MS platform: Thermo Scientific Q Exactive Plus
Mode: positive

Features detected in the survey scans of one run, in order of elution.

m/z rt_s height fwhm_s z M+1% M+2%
240.086 50 2.2e6 2 - - -
262.128 50 2.2e6 2 - - -
188.091 50 2.1e6 4 - - -
95.049 50 2.1e6 3 - - -
174.112 50 2.1e6 2 - - -
168.113 50 1.9e6 2 - - -
201.123 50 1.9e6 2 - - -
290.134 50 1.9e6 2 - - -
172.096 50 1.9e6 3 - - -
231.145 50 1.9e6 2 - - -
246.144 50 1.8e6 3 - - -
102.091 50 1.8e6 3 - - -
226.155 50 1.8e6 2 - - -
375.223 50 1.8e6 3 - - -
128.045 50 1.8e6 5 - - -
214.082 50 1.8e6 2 - - -
261.144 50 1.7e6 2 - - -
226.118 50 1.6e6 2 - - -
292.150 50 1.6e6 2 - - -
236.112 50 1.6e6 3 - - -
213.123 50 1.6e6 2 - - -
146.092 50 1.5e6 2 - - -
232.129 50 1.5e6 2 - - -
228.098 50 1.4e6 3 - - -
158.092 50 1.4e6 3 - - -
194.117 50 1.4e6 2 - - -
194.048 50 1.3e6 2 - - -
398.165 50 1.2e6 2 - - -
258.108 50 1.2e6 6 - - -
166.072 50 1.2e6 2 - - -
174.087 50 1.2e6 3 - - -
232.118 50 1.2e6 3 - - -
303.118 50 1.1e6 5 - - -
276.155 50 1.1e6 4 - - -
259.128 50 1.1e6 3 - - -
170.081 50 1.1e6 3 - - -
370.171 50 1.0e6 3 - - -
213.087 50 1.0e6 3 - - -
304.150 50 1.0e6 6 - - -
256.118 50 1.0e6 3 - - -
307.149 50 9.8e5 3 - - -
305.134 50 9.7e5 5 - - -
289.092 50 9.6e5 5 - - -
146.130 50 9.2e5 3 - - -
177.075 50 8.1e5 3 - - -
238.092 50 7.9e5 7 - - -
289.139 50 7.9e5 2 - - -
94.065 50 7.4e5 4 - - -
202.082 50 7.1e5 3 - - -
112.075 50 7.1e5 3 - - -
334.160 50 7.0e5 6 - - -
273.144 50 6.5e5 7 - - -
333.176 50 6.5e5 4 - - -
147.065 50 6.3e5 3 - - -
324.128 50 6.3e5 7 - - -
81.034 50 6.0e5 5 - - -
111.044 50 6.0e5 6 - - -
107.049 50 5.9e5 5 - - -
142.086 50 5.5e5 4 - - -
115.039 50 5.2e5 6 - - -
129.054 51 1.2e6 3 - - -
275.123 51 1.2e6 3 - - -
131.034 51 1.2e6 4 - - -
184.060 51 1.1e6 3 - - -
122.096 51 6.7e5 2 - - -
99.044 51 5.8e5 7 - - -
103.039 51 5.8e5 10 - - -
228.027 52 4.6e5 3 - - -
94.045 53 1.9e6 8 - - -
132.096 53 9.8e5 4 - - -
90.526 53 2.7e6 8 - - -
353.191 53 9.6e5 5 - - -
190.012 53 5.4e5 6 - - -
151.096 54 3.2e6 5 - - -
279.133 54 2.7e6 7 - - -
189.052 54 1.7e6 5 - - -
242.042 54 1.2e6 7 - - -
175.001 54 1.1e6 6 - - -
282.191 54 1.0e6 4 - - -
168.123 54 8.6e5 5 - - -
196.154 54 5.2e5 5 - - -
107.039 54 4.9e5 3 - - -
268.175 54 4.4e5 4 - - -
249.045 54 4.3e5 5 - - -
82.537 55 3.2e6 8 - - -
203.031 55 1.5e6 5 - - -
267.170 55 1.1e6 4 - - -
173.165 55 1.0e6 5 - - -
83.536 55 7.6e5 7 - - -
140.034 56 3.1e6 7 - - -
127.050 56 2.6e6 7 - - -
173.128 56 1.0e6 7 - - -
182.102 56 5.1e5 5 - - -
122.024 56 4.4e5 5 - - -
167.056 56 6.2e5 7 - - -
195.122 57 2.6e6 9 - - -
247.058 57 8.1e5 5 - - -
191.091 57 6.4e5 8 - - -
233.078 57 4.8e5 4 - - -
279.100 57 4.4e5 9 - - -
209.102 59 5.2e5 8 - - -
98.512 61 3.1e6 13 - - -
182.029 61 1.5e6 10 1 4 6
110.020 61 6.0e5 9 - - -
254.159 62 7.3e5 7 1 9 -
240.180 62 7.2e5 11 1 9 -
113.964 63 1.7e6 15 - - -
168.013 64 4.5e5 17 - - -
172.977 69 7.8e5 19 - - -
128.951 69 4.5e5 17 - - -
131.118 74 1.8e6 5 - - -
159.969 74 5.8e5 15 - - -
182.985 74 5.2e5 168 - - -
121.032 74 8.2e5 21 - - -
141.958 74 7.4e5 124 - - -
127.112 74 4.3e5 240 - - -
222.112 75 5.3e5 3 - - -
342.139 75 4.5e5 4 - - -
112.050 76 4.0e6 3 - - -
136.062 76 4.0e6 3 - - -
173.092 76 3.8e6 3 - - -
230.113 76 3.8e6 2 - - -
203.139 76 3.8e6 5 1 11 -
203.102 76 3.7e6 3 - - -
189.123 76 3.7e6 3 1 8 -
224.128 76 3.7e6 2 1 15 -
102.055 76 3.6e6 3 - - -
85.028 76 3.6e6 3 - - -
230.186 76 3.5e6 2 - - -
186.076 76 3.1e6 3 - - -
186.087 76 2.9e6 3 - - -
248.113 76 2.7e6 2 - - -
155.081 76 2.7e6 3 - - -
129.054 76 2.5e6 3 - - -
157.061 76 2.5e6 2 - - -
226.082 76 2.4e6 3 - - -
154.097 76 2.3e6 3 - - -
190.107 76 2.3e6 3 - - -
286.096 76 2.2e6 2 - - -
140.034 76 2.1e6 3 - - -
245.149 76 2.0e6 2 - - -
218.102 76 1.9e6 3 - - -
244.092 76 1.9e6 2 - - -
244.129 76 1.9e6 2 - - -
266.124 76 1.8e6 2 - - -
236.113 76 1.8e6 3 - - -
174.076 76 1.7e6 3 - - -
173.140 76 1.7e6 2 - - -
188.091 76 1.7e6 3 - - -
166.072 76 1.6e6 2 - - -
250.128 76 1.6e6 2 - - -
172.097 76 1.5e6 3 - - -
110.060 76 1.5e6 3 - - -
227.066 76 1.5e6 2 - - -
114.055 76 1.5e6 4 - - -
245.077 76 1.4e6 2 - - -
246.108 76 1.4e6 3 - - -
274.092 76 1.4e6 2 - - -
138.043 76 1.4e6 2 - - -
231.145 76 1.4e6 2 - - -
186.112 76 1.3e6 2 - - -
189.087 76 1.3e6 3 - - -
294.118 76 1.3e6 2 - - -
231.134 76 1.3e6 2 - - -
147.065 76 1.3e6 3 - - -
178.053 76 1.2e6 2 - - -
206.102 76 1.2e6 3 - - -
333.165 76 1.2e6 2 - - -
186.118 76 1.2e6 2 - - -
128.045 76 1.2e6 3 - - -
177.087 76 1.1e6 2 - - -
188.128 76 1.1e6 4 - - -
168.113 76 1.1e6 2 - - -
87.026 76 1.1e6 2 - - -
128.070 76 1.1e6 6 - - -
275.123 76 1.0e6 2 - - -
280.139 76 9.9e5 2 - - -
103.039 76 9.8e5 4 - - -
151.058 76 9.8e5 2 - - -
112.039 76 9.6e5 3 - - -
174.112 76 9.4e5 2 - - -
262.128 76 9.3e5 2 - - -
276.107 76 9.1e5 2 - - -
219.134 76 9.1e5 3 - - -
95.060 76 9.0e5 3 - - -
398.165 76 8.9e5 2 - - -
240.086 76 8.7e5 2 - - -
154.038 76 8.4e5 2 - - -
296.098 76 7.9e5 2 - - -
158.092 76 7.6e5 2 - - -
83.049 76 7.5e5 3 - - -
144.102 76 7.4e5 4 - - -
256.129 76 7.4e5 2 - - -
107.070 76 7.2e5 4 - - -
233.113 76 7.0e5 2 - - -
254.124 76 6.7e5 4 - - -
110.035 76 6.7e5 2 - - -
226.118 76 6.3e5 3 - - -
97.028 76 6.2e5 5 - - -
215.139 76 6.2e5 5 - - -
195.113 76 6.1e5 2 - - -
138.055 76 6.0e5 3 - - -
176.055 76 6.0e5 2 - - -
290.134 76 5.8e5 2 - - -
159.113 76 5.7e5 2 - - -
259.128 76 5.7e5 2 - - -
228.098 76 5.6e5 2 - - -
238.093 76 5.6e5 2 - - -
277.139 76 5.4e5 2 - - -
224.091 76 5.4e5 2 - - -
289.091 76 5.3e5 3 - - -
106.049 76 5.3e5 3 - - -
303.118 76 5.2e5 2 - - -
158.081 76 5.1e5 4 - - -
289.139 76 5.0e5 2 - - -
269.160 76 4.9e5 5 - - -
285.278 76 4.9e5 331 1 20 -
81.045 76 4.9e5 3 - - -
255.134 76 4.9e5 2 - - -
154.049 76 4.8e5 4 - - -
182.067 76 4.8e5 2 - - -
144.065 76 4.6e5 5 - - -
246.097 76 4.6e5 2 - - -
235.119 76 4.6e5 2 - - -
219.097 76 4.4e5 2 - - -
292.150 76 4.3e5 2 - - -
241.154 77 2.4e6 22 - - -
226.107 77 1.3e6 3 - - -
188.115 77 8.7e5 3 - - -
132.065 77 5.1e5 4 - - -
213.123 77 4.6e5 7 - - -
121.051 78 5.3e5 3 - - -
256.117 78 5.1e5 3 - - -
172.060 78 1.3e6 4 - - -
180.102 78 1.1e6 4 - - -
371.144 79 2.3e6 3 1 18 -
318.119 79 1.6e6 5 1 17 -
385.160 79 4.4e5 5 - - -
119.049 80 3.8e6 5 1 7 -
147.044 80 3.4e6 5 1 9 -
91.054 80 2.4e6 5 1 7 -
268.104 80 1.6e6 4 - - -
95.049 80 1.3e6 5 - - -
363.154 80 7.5e5 4 - - -
107.049 80 6.1e5 12 - - -
143.070 80 5.5e5 5 - - -
233.149 81 7.5e5 5 - - -
115.050 81 5.2e5 9 - - -
195.122 82 1.6e6 34 1 9 -
205.118 82 1.1e6 5 - - -
240.180 82 8.6e5 9 - - -
272.124 82 5.0e5 5 - - -
254.159 82 4.8e5 10 1 15 -
86.096 82 4.2e6 2 - - -
264.090 82 1.4e6 5 1 10 -
98.512 83 2.1e6 10 - - -
176.091 83 1.3e6 4 1 7 -
188.115 83 7.2e5 4 - - -
142.122 83 5.5e5 5 - - -
232.129 85 6.1e5 5 - - -
256.084 85 4.4e5 5 - - -
262.037 85 4.3e5 5 - - -
246.144 85 9.4e5 5 - - -
226.155 86 1.3e6 5 1 9 -
284.098 86 9.8e5 5 1 12 -
101.023 86 6.2e5 5 - - -
276.107 87 4.2e6 4 1 10 -
431.201 87 1.6e6 4 1 24 -
425.212 87 8.3e5 3 1 17 -
206.102 87 6.7e5 5 - - -
316.100 87 5.4e5 5 - - -
332.073 87 4.9e5 5 - - -
132.096 88 1.8e6 4 1 4 -
132.095 88 7.1e5 5 1 11 -
269.087 88 4.9e5 5 - - -
132.107 89 1.8e6 5 - - -
94.065 89 5.5e5 6 - - -
219.134 89 1.2e6 5 1 9 -
103.054 89 8.8e5 7 1 8 -
113.060 89 7.9e5 506 - - -
86.099 89 6.7e5 3 - - -
220.081 89 6.6e5 5 1 11 -
129.102 89 6.2e5 5 - - -
93.070 89 4.3e5 6 - - -
88.076 90 2.5e6 5 - - -
121.031 90 4.9e5 6 - - -
151.061 92 1.2e6 5 - - -
315.177 92 5.5e5 5 1 14 -
233.113 92 1.9e6 5 1 10 -
247.128 93 3.6e6 5 1 11 -
229.118 93 1.6e6 5 1 12 -
132.097 95 2.2e6 11 - - -
217.154 95 1.0e6 5 1 12 -
132.151 95 4.5e5 13 - - -
268.104 96 2.4e6 6 1 10 -
98.512 96 2.2e6 10 - - -
261.144 96 6.7e5 9 1 9 -
160.097 96 6.0e5 11 - - -
88.076 97 2.6e6 8 - - -
220.118 97 2.2e6 23 1 9 -
127.050 98 3.6e6 7 1 4 -
224.128 99 2.7e6 8 1 12 -
253.093 99 7.3e5 7 1 11 -
159.149 100 2.6e6 6 1 8 -
182.067 101 1.7e6 6 1 5 -
184.060 102 1.3e6 7 1 9 -
88.076 104 3.8e6 7 - - -
122.023 106 4.8e5 8 - - -
196.154 109 3.0e6 9 1 9 -
168.123 109 1.4e6 8 1 6 -
89.060 109 6.3e5 16 - - -
210.133 111 6.8e5 6 1 8 -
100.075 111 4.3e6 31 - - -
153.041 111 1.7e6 7 1 5 -
434.188 112 3.4e6 7 1 18 8
208.060 115 7.7e5 52 1 11 -
204.086 123 8.3e5 7 1 8 -
89.079 124 2.5e6 14 1 2 -
144.048 128 5.1e5 6 - - -
190.107 131 1.2e6 8 1 9 -
120.081 135 1.5e6 4 - - -
173.128 138 1.9e6 10 1 7 -
217.154 138 1.0e6 7 1 12 -
100.072 138 7.8e5 4 - - -
113.963 138 1.5e6 33 - - -
167.056 141 1.7e6 11 1 7 -
215.139 142 3.2e6 33 1 12 -
279.100 146 7.1e5 6 1 11 -
100.108 147 5.3e5 5 - - -
149.023 147 8.1e5 177 - - -
329.005 147 5.5e5 573 - - -
103.054 148 1.8e6 6 - - -
173.164 149 1.1e6 8 1 8 -
127.050 151 2.4e6 8 - - -
120.078 152 8.7e5 2 - - -
279.159 153 4.8e5 616 - - -
127.050 153 3.0e6 4 1 5 -
101.072 154 1.9e6 15 1 9 -
145.133 154 1.0e6 24 - - -
82.065 154 6.0e5 14 - - -
166.078 154 5.9e5 8 - - -
122.057 154 5.1e5 13 - - -
265.154 155 7.4e5 10 1 20 -
327.008 155 4.6e5 621 - - -
314.109 157 5.3e5 6 - - -
100.080 157 1.8e6 5 - - -
166.092 157 1.4e6 5 - - -
107.049 157 1.2e6 10 - - -
109.101 157 9.2e5 296 - - -
120.084 157 7.5e5 4 - - -
166.095 157 4.6e5 7 - - -
158.961 158 8.8e5 226 1 5 -
131.049 159 1.7e6 8 1 11 -
149.060 159 9.9e5 9 1 10 -
91.054 159 8.3e5 10 1 10 -
100.112 160 6.0e5 4 - - -
167.083 160 5.4e5 8 - - -
98.512 161 2.4e6 172 - - -
205.097 161 8.9e5 80 - - -
113.964 161 1.4e6 69 - - -
191.091 168 8.4e5 9 1 7 -
254.159 169 1.3e6 9 1 10 -
188.070 169 5.1e5 83 - - -
255.145 169 5.8e5 9 1 11 -
88.076 173 2.2e6 35 - - -
121.032 174 5.9e5 158 - - -
146.060 177 8.4e5 8 - - -
203.139 178 5.8e5 7 1 10 -
160.097 179 2.0e6 9 1 7 -
115.039 181 4.9e5 10 - - -
189.123 190 3.6e6 7 1 9 -
247.129 197 1.4e6 7 1 11 -
261.144 199 1.8e6 8 1 11 -
243.134 199 6.2e5 8 1 13 -
212.149 201 7.9e5 10 1 7 -
254.160 207 4.1e6 7 1 10 1
209.102 207 1.8e6 8 1 8 -
88.076 211 2.1e6 7 - - -
118.086 216 2.7e6 44 - - -
203.139 216 7.5e5 7 1 8 -
91.039 217 5.2e5 14 - - -
189.123 218 2.4e6 7 1 8 -
88.076 224 2.3e6 11 - - -
247.129 227 1.4e6 6 1 10 4
247.111 227 6.1e5 20 - - -
230.042 228 4.8e5 7 1 11 -
162.055 229 3.0e6 6 1 8 -
88.076 229 2.4e6 15 - - -
190.050 229 6.4e5 7 1 10 -
261.144 232 5.8e5 6 1 12 -
279.134 233 3.3e6 7 1 14 1
105.070 235 8.5e5 7 1 9 -
122.096 235 5.5e5 9 1 9 -
255.134 242 9.5e5 5 1 12 -
237.123 242 6.5e5 5 - - -
231.170 242 6.2e5 5 - - -
145.133 242 4.3e5 8 - - -
254.150 243 5.1e5 6 1 12 -
224.149 244 5.9e5 7 1 9 -
179.091 244 4.4e5 6 - - -
